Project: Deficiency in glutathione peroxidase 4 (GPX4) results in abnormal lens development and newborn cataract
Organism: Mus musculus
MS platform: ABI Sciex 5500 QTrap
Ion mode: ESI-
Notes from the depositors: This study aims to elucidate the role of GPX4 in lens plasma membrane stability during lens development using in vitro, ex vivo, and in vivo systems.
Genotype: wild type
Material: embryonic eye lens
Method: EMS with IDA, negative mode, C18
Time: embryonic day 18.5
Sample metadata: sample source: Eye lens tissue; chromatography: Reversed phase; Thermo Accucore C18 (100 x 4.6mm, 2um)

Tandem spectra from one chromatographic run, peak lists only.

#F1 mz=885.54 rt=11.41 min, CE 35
152.47|14, 240.21|31, 282.76|100, 283.75|23, 297.02|6, 302.54|87, 303.58|5, 314.47|16, 418.68|39, 598.98|3

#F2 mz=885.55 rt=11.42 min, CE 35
240.12|2, 282.64|3, 300.50|1, 302.64|57, 304.20|6, 314.35|3, 418.64|73, 436.58|3, 438.58|8, 580.86|19, 598.84|7, 885.34|100

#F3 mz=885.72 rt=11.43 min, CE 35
152.18|8, 152.70|3, 258.33|5, 281.90|15, 282.72|100, 300.78|3, 302.67|89, 314.50|45, 580.85|18, 599.07|5, 621.58|6

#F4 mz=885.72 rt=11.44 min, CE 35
258.61|6, 282.68|100, 302.54|81, 418.59|2, 580.86|5, 598.84|11, 885.60|7

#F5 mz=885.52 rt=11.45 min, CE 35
222.58|2, 282.50|9, 297.22|2, 300.53|1, 302.74|33, 314.48|16, 418.68|77, 436.57|5, 438.66|7, 580.91|34, 598.93|11, 600.85|11, 885.26|100

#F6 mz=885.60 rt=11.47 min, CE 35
282.28|5, 296.52|3, 302.56|53, 314.44|7, 418.64|70, 436.67|2, 438.64|2, 580.88|32, 598.90|13, 600.85|2, 885.30|100

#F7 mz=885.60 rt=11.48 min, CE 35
152.30|3, 222.48|3, 258.42|4, 282.73|6, 297.48|4, 302.70|65, 314.45|8, 418.69|70, 436.66|7, 438.58|5, 580.90|42, 598.94|6, 600.96|4, 885.28|100

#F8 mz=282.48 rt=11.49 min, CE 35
120.24|8, 134.25|6, 166.77|6, 178.55|15, 194.64|9, 197.37|6, 198.47|13, 202.49|16, 220.99|11, 222.47|21, 234.29|4, 242.21|9, 262.15|18, 282.38|100

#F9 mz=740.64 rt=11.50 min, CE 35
254.64|39, 364.47|56, 368.64|39, 412.46|33, 432.39|41, 448.45|52, 476.60|41, 486.49|50, 576.53|46, 600.74|54, 620.60|44, 660.72|44, 700.59|100, 740.80|74

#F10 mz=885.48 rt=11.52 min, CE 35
152.18|1, 258.60|4, 302.75|73, 314.38|7, 418.65|72, 436.71|1, 438.68|3, 580.87|29, 598.92|12, 600.75|10, 885.39|100

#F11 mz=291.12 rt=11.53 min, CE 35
140.51|10, 165.86|13, 166.33|21, 166.76|12, 186.42|100, 204.07|10, 206.49|50, 210.22|23, 226.14|11, 230.30|29, 246.49|16, 250.37|31, 262.60|15, 270.40|31

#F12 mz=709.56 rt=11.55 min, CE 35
300.72|27, 331.76|54, 334.41|20, 358.44|19, 407.45|16, 438.47|24, 439.33|32, 465.60|35, 502.78|53, 549.56|39, 565.44|19, 601.58|19, 663.06|22, 709.45|100

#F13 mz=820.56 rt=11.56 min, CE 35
254.85|2, 258.60|5, 302.70|100, 303.62|4, 328.62|15, 400.57|13, 469.46|4, 487.78|13, 507.94|3, 515.88|2, 522.54|3, 533.94|19, 774.00|3, 820.31|39

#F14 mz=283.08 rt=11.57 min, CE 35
118.08|22, 132.19|23, 154.53|27, 178.48|26, 180.16|27, 194.29|26, 214.40|18, 216.44|72, 218.38|41, 222.49|56, 242.24|96, 262.37|100, 264.12|30, 264.74|20

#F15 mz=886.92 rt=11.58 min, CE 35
240.35|23, 297.33|75, 302.52|81, 303.60|77, 304.69|38, 418.56|100, 419.61|100, 454.63|26, 580.78|42, 582.03|32, 598.78|29, 602.45|38, 626.64|26, 722.80|38

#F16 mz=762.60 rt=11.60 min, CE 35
190.34|2, 254.62|100, 255.54|2, 282.03|2, 282.60|16, 308.62|14, 326.61|82, 327.62|5, 398.05|4, 433.53|5, 451.80|69, 505.89|4, 716.19|3, 762.21|27

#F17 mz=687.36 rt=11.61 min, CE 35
250.41|42, 302.17|40, 305.52|86, 348.44|33, 402.33|37, 412.38|49, 422.58|54, 450.24|43, 462.31|38, 492.33|36, 502.49|83, 566.48|49, 646.60|33, 687.13|100

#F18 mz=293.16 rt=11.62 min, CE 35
180.25|11, 188.29|12, 191.82|10, 192.50|100, 193.45|17, 208.39|9, 219.77|21, 220.56|42, 232.52|37, 235.51|57, 242.18|9, 248.62|24, 272.34|28, 274.34|29

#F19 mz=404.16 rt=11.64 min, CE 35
146.48|20, 233.31|29, 279.31|17, 299.34|28, 303.37|35, 315.38|37, 319.44|34, 323.51|56, 335.47|21, 337.41|24, 339.40|28, 343.53|83, 363.37|100, 383.51|53

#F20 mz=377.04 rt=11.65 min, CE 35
208.28|15, 230.88|9, 232.55|13, 252.35|15, 272.63|16, 276.45|20, 292.27|24, 296.41|18, 308.37|11, 316.37|83, 317.73|14, 328.36|10, 336.41|54, 356.52|100

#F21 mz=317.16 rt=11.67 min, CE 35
164.30|18, 192.35|59, 194.22|21, 212.38|31, 216.45|24, 228.32|34, 232.30|100, 248.46|28, 252.59|22, 256.24|66, 274.32|88, 276.45|69, 296.35|65, 298.23|22

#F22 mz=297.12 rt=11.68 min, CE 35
152.41|14, 172.43|14, 182.47|13, 192.25|16, 208.66|29, 212.29|25, 216.43|12, 224.20|16, 232.24|100, 236.33|30, 256.14|34, 276.41|50, 278.61|13, 297.47|32

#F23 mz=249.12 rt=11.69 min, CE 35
116.16|38, 140.22|22, 144.32|27, 154.44|33, 160.17|22, 162.36|16, 164.47|62, 182.41|21, 188.39|59, 204.47|77, 208.52|59, 220.20|19, 228.35|100, 228.91|21

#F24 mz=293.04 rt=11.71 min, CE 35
158.51|17, 179.72|7, 188.34|12, 191.52|29, 192.50|100, 193.56|12, 220.64|77, 232.27|16, 235.51|100, 244.79|16, 248.64|62, 252.31|14, 272.22|27, 274.10|17

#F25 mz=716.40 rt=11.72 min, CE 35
226.55|82, 252.59|28, 254.59|80, 280.61|100, 304.44|11, 325.68|9, 359.16|11, 451.48|10, 492.64|13, 505.91|10, 507.51|13, 616.51|6, 716.28|71, 716.70|23

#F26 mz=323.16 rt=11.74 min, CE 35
178.79|35, 192.28|31, 196.42|14, 198.38|59, 199.22|12, 210.48|14, 214.20|10, 216.35|39, 218.31|46, 238.52|34, 242.23|17, 282.37|63, 302.38|100, 304.11|23

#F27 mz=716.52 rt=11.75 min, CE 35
226.46|65, 227.70|9, 252.54|6, 254.62|100, 257.42|6, 280.48|38, 340.51|18, 434.62|8, 508.86|3

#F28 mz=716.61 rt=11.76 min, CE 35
226.49|40, 252.57|31, 253.54|3, 254.62|100, 280.61|23, 376.51|3, 377.37|2, 392.58|9, 426.48|11, 477.72|11, 488.34|2, 492.56|12, 505.59|2, 698.78|2

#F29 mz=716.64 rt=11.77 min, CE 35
226.69|54, 252.57|87, 254.53|100, 255.26|13, 280.58|6, 281.37|8, 322.53|2, 404.78|4, 450.44|8, 477.78|16, 479.97|16, 505.78|9, 508.82|6, 716.25|26

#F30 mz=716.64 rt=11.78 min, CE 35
167.43|4, 226.56|48, 252.58|62, 254.62|100, 255.74|8, 280.86|17, 442.11|5, 468.36|12, 477.68|9, 479.64|5, 484.59|4, 530.65|10, 571.08|9, 572.41|4

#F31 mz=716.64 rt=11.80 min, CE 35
226.68|9, 252.62|77, 253.64|3, 254.53|100, 280.77|18, 336.30|1, 396.30|1, 398.30|4, 414.38|4, 432.24|3, 477.85|27, 479.88|3, 716.41|22, 716.80|5

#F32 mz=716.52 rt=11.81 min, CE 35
226.44|7, 252.46|43, 254.62|100, 255.45|4, 280.56|12, 313.39|8

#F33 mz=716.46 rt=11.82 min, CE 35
226.69|37, 252.51|63, 253.39|16, 254.64|100, 280.68|11

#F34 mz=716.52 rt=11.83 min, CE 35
226.44|2, 252.62|58, 254.54|100, 255.35|3, 255.93|8, 282.26|8, 381.96|7, 477.82|7, 479.54|2, 490.35|8, 502.68|13, 716.14|20

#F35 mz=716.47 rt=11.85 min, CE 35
252.43|90, 254.32|100, 254.83|48, 280.68|65

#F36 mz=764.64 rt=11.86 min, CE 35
139.40|2, 258.66|3, 280.66|13, 281.79|2, 300.72|2, 302.68|100, 305.33|1, 328.56|7, 477.72|20

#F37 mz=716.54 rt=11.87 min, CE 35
252.64|32, 253.40|8, 254.66|100, 280.44|9, 281.52|14, 442.30|3, 477.30|2, 477.83|10, 479.88|20, 508.48|6, 716.63|8

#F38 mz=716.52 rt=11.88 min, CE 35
226.52|5, 252.67|66, 253.71|17, 254.61|100, 280.61|10, 281.32|5, 281.75|4, 392.31|2, 477.72|10, 479.54|2, 479.97|2, 487.90|9, 716.28|13

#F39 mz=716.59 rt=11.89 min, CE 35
252.70|30, 253.52|6, 254.58|100, 281.64|30, 308.51|7, 364.77|7, 378.66|22, 388.26|5, 420.27|7

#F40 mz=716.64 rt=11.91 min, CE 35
252.51|58, 253.56|14, 254.51|100, 281.09|64, 342.70|12, 352.59|18, 362.34|2, 426.42|2, 467.34|2

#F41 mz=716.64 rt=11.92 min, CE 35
252.51|5, 254.69|100, 280.80|34, 281.88|52, 370.52|8, 420.39|10, 424.54|15

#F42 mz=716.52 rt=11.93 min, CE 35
252.60|100, 253.85|26, 254.60|71, 280.69|10, 281.16|2, 281.62|27, 282.77|5, 434.26|2, 458.50|2, 477.70|10, 479.69|10, 512.59|2, 716.21|29, 716.83|2

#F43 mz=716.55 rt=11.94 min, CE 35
252.62|41, 253.73|5, 254.73|100, 255.36|6, 280.71|4, 354.70|6, 360.34|2, 424.65|3, 452.46|2

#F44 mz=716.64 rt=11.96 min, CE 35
252.81|67, 253.71|3, 254.63|100, 316.06|4, 340.34|11, 406.50|2, 422.42|8, 472.21|13, 492.48|4

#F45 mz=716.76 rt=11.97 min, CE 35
226.41|18, 252.83|100, 254.50|88, 268.34|12, 280.89|20, 350.34|5, 374.49|8, 378.45|20, 428.38|12, 462.50|25, 470.34|55, 472.41|35, 486.41|15, 488.44|12

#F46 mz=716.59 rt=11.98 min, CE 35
252.57|51, 254.59|100, 280.64|2, 281.34|1, 281.83|4, 380.61|1, 461.78|4, 477.70|27, 479.80|5, 576.70|1, 716.30|5

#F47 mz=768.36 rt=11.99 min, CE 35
252.49|14, 254.46|26, 278.64|29, 280.48|100, 306.74|21, 315.10|21, 331.23|36, 387.41|17, 403.29|36, 496.57|36, 544.95|14, 768.23|33

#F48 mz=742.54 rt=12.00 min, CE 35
252.62|64, 254.55|36, 278.58|56, 279.85|52, 280.66|100, 281.82|21, 306.55|18, 451.62|18, 478.53|5, 487.56|18, 503.88|6, 506.01|5, 662.75|21, 742.20|41

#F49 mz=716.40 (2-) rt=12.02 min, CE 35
223.44|5, 226.46|15, 252.57|81, 253.47|4, 254.61|100, 255.56|20, 256.61|8, 280.20|5, 280.68|9, 364.23|3, 387.59|6, 423.22|4, 459.74|13, 716.25|45

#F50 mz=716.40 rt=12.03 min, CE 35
252.58|68, 253.46|4, 254.70|100, 255.50|27, 278.57|17, 279.61|15, 280.47|27, 387.72|6, 453.77|6, 477.74|11, 479.78|33, 635.66|5, 695.74|10, 716.17|35

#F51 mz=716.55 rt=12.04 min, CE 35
226.55|7, 252.66|100, 253.74|13, 254.69|94, 255.58|82, 257.28|9, 279.52|10, 281.68|13, 370.38|9, 452.55|24, 464.45|9, 477.83|28, 479.70|38, 716.25|25

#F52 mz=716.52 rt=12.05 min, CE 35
252.62|35, 253.72|14, 254.69|100, 256.54|9, 280.55|16, 303.94|3, 370.79|18, 451.74|18, 461.97|2, 477.73|16, 496.49|6, 716.59|9

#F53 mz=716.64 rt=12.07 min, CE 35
226.66|9, 252.54|86, 253.32|8, 254.46|100, 256.20|5, 256.44|5, 280.61|15, 420.67|4, 461.78|4, 477.82|4, 488.25|6, 576.84|5, 592.38|3, 676.97|4

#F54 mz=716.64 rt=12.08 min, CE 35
252.51|51, 254.67|100, 255.36|6, 280.81|24, 281.61|2, 324.30|3, 370.47|4, 382.68|3, 408.72|15, 451.56|3, 478.05|10, 479.82|24, 522.36|11, 716.71|9

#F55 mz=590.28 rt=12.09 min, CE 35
301.74|1, 319.68|100, 320.92|2, 322.81|2, 449.57|2, 469.62|2, 489.64|2, 509.76|2

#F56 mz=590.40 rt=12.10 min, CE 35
301.67|5, 319.71|100, 320.82|2, 359.88|7, 381.76|3, 409.62|11, 421.60|1, 429.61|8, 441.63|3, 449.69|15, 469.74|8, 489.70|10, 509.75|7, 529.85|2

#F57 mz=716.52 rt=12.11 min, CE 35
252.82|58, 253.61|10, 254.57|95, 256.45|16, 386.67|12, 387.66|11, 398.34|10, 414.55|10, 477.79|28, 512.40|17, 516.54|10, 576.36|10, 696.72|12, 716.26|100

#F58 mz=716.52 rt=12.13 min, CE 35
252.57|25, 254.69|47, 279.40|3, 281.50|7, 282.71|8, 386.67|9, 387.65|21, 402.65|3, 452.62|3, 477.75|10, 479.94|26, 570.68|4, 602.10|7, 716.26|100

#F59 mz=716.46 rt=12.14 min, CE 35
252.71|38, 254.66|41, 255.53|9, 256.62|4, 282.62|3, 384.26|4, 387.59|11, 402.72|3, 417.42|7, 476.88|3, 477.75|5, 479.79|7, 670.16|3, 716.17|100

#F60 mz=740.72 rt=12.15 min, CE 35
254.71|5, 278.70|39, 280.58|34, 302.38|3, 304.67|100, 306.77|3, 451.72|2, 462.39|4, 475.76|2, 477.82|8, 492.53|2, 498.14|2, 620.88|3, 636.53|3

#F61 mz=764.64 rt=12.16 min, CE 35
254.58|10, 280.66|10, 284.61|24, 302.75|39, 328.66|100, 374.65|16, 388.59|9, 406.82|12, 407.52|10, 451.74|14, 477.96|11, 564.96|16, 718.36|30, 764.33|35

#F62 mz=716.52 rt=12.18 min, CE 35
226.80|4, 252.66|35, 253.67|5, 254.61|27, 255.58|8, 279.29|9, 280.50|4, 362.44|4, 372.42|4, 387.73|12, 423.11|5, 480.44|10, 488.52|6, 716.22|100

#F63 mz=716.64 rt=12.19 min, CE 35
252.75|23, 254.74|38, 356.47|9, 386.75|80, 387.70|100, 408.60|14, 422.81|8, 444.41|14, 452.52|20, 464.57|10, 478.96|8, 526.44|9, 528.37|11, 552.50|8

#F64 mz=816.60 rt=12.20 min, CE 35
280.57|100, 282.61|73, 302.40|5, 308.65|19, 310.15|5, 416.76|14, 418.73|8, 461.83|9, 478.59|13, 505.66|12, 551.92|18, 748.23|7, 770.24|12, 816.42|72

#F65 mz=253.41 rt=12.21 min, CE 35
104.22|7, 168.28|50, 232.67|50, 233.50|100

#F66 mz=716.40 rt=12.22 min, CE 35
251.96|7, 252.79|14, 254.52|91, 280.68|50, 308.42|11, 337.68|6, 362.75|7, 387.42|13, 451.69|35, 461.76|14, 477.76|31, 596.45|13, 656.33|8, 716.30|100

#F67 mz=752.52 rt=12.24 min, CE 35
302.45|21, 303.72|32, 304.78|35, 316.51|12, 330.48|38, 408.33|38, 414.50|13, 419.55|36, 465.62|17, 488.58|11, 494.45|24, 540.45|14, 652.61|24, 752.40|100

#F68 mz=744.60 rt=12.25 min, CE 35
218.01|6, 252.25|6, 280.66|100, 281.65|65, 282.68|26, 400.59|6, 412.92|7, 461.73|22, 478.80|21, 479.70|15, 580.71|11, 584.43|6, 724.79|5, 744.26|62

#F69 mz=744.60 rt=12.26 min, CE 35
206.38|10, 280.68|55, 281.63|100, 282.55|48, 318.42|11, 350.51|12, 358.52|4, 395.04|8, 432.41|5, 461.65|5, 478.79|18, 479.67|5, 480.50|11, 536.46|11

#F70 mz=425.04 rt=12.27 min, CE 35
232.32|36, 236.46|12, 300.40|51, 301.54|17, 302.28|14, 306.72|20, 316.58|32, 325.56|31, 344.26|19, 360.62|17, 364.28|20, 378.85|100, 384.40|88, 404.37|75

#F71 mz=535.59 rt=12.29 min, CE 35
253.62|9, 267.49|2, 296.67|100, 300.29|1, 488.63|2, 490.86|2, 515.33|1

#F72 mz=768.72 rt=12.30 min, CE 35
205.69|12, 259.42|12, 282.53|12, 283.59|12, 302.64|76, 303.79|100, 304.72|41, 305.63|10, 306.71|69, 308.65|24, 330.78|11, 331.61|22, 480.74|14, 481.56|11

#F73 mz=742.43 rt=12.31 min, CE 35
254.83|2, 280.65|100, 281.30|3, 308.69|3, 459.76|5, 477.71|27, 742.08|23

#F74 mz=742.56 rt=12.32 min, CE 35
280.64|100, 281.42|3

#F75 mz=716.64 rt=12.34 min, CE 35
252.64|15, 254.54|100, 280.53|89, 281.48|9, 308.49|4, 358.33|9, 386.88|2, 433.44|5, 451.66|29, 477.63|11, 716.26|51

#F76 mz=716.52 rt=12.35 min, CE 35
252.84|10, 254.64|69, 255.48|6, 280.61|100, 281.54|1, 282.40|9, 387.69|1, 451.77|8, 477.69|9, 716.16|46

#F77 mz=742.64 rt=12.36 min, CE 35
280.52|100, 281.86|2, 308.66|2

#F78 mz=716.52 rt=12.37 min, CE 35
195.37|2, 252.63|5, 254.59|69, 255.55|4, 280.59|100, 281.64|4, 282.66|7, 433.66|6, 451.71|20, 477.72|3, 479.65|3, 502.54|1, 716.12|32

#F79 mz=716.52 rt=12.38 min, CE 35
252.59|19, 254.59|75, 255.91|4, 280.53|100, 281.59|8, 308.57|8, 451.68|44, 477.63|7, 716.18|59

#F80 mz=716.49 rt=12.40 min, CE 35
252.50|8, 254.65|71, 280.67|100, 281.52|2, 281.78|20, 451.60|14, 477.74|6, 716.20|23

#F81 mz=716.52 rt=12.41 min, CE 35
252.32|6, 252.72|3, 254.50|70, 255.49|2, 280.61|100, 281.54|1, 282.43|7, 451.71|15, 477.78|13, 670.83|1, 716.21|15

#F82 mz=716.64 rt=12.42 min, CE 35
252.72|5, 254.50|64, 280.61|100, 281.58|2, 283.41|2, 451.72|5, 459.78|1, 477.86|4, 522.49|3, 656.61|2

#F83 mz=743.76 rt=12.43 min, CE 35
278.58|3, 280.73|100, 281.62|77, 309.38|7

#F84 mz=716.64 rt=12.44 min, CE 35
252.60|19, 254.53|56, 255.50|6, 280.61|100, 282.72|5, 312.27|1, 433.83|1, 451.68|13, 477.73|9

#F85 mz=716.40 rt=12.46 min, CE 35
252.51|7, 252.93|4, 254.74|43, 280.63|100, 282.48|3, 451.71|27, 459.60|3, 477.82|6, 716.23|48

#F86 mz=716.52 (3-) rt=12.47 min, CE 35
252.32|2, 252.71|8, 254.57|73, 258.63|2, 280.56|100, 282.48|5, 451.60|4, 716.28|9

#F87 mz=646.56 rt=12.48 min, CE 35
262.47|6, 346.72|5, 363.76|14, 364.70|41, 365.98|11, 379.59|2, 386.43|2, 389.77|100, 391.73|10, 405.84|35, 598.15|25, 614.12|9, 616.19|32, 646.21|59

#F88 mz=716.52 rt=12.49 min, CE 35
252.56|13, 254.64|39, 280.69|100, 281.58|1, 358.33|4, 433.66|28, 451.58|40, 477.70|7, 716.22|45

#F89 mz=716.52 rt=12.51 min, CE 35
252.59|11, 254.59|52, 280.60|100, 281.70|5, 282.50|3, 416.22|2, 451.67|17, 477.80|6, 479.68|4, 716.17|25

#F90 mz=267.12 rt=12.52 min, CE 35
186.30|100

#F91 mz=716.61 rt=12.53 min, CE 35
254.62|100, 280.58|77, 311.46|2, 386.76|15, 387.83|50, 388.25|6, 432.18|7
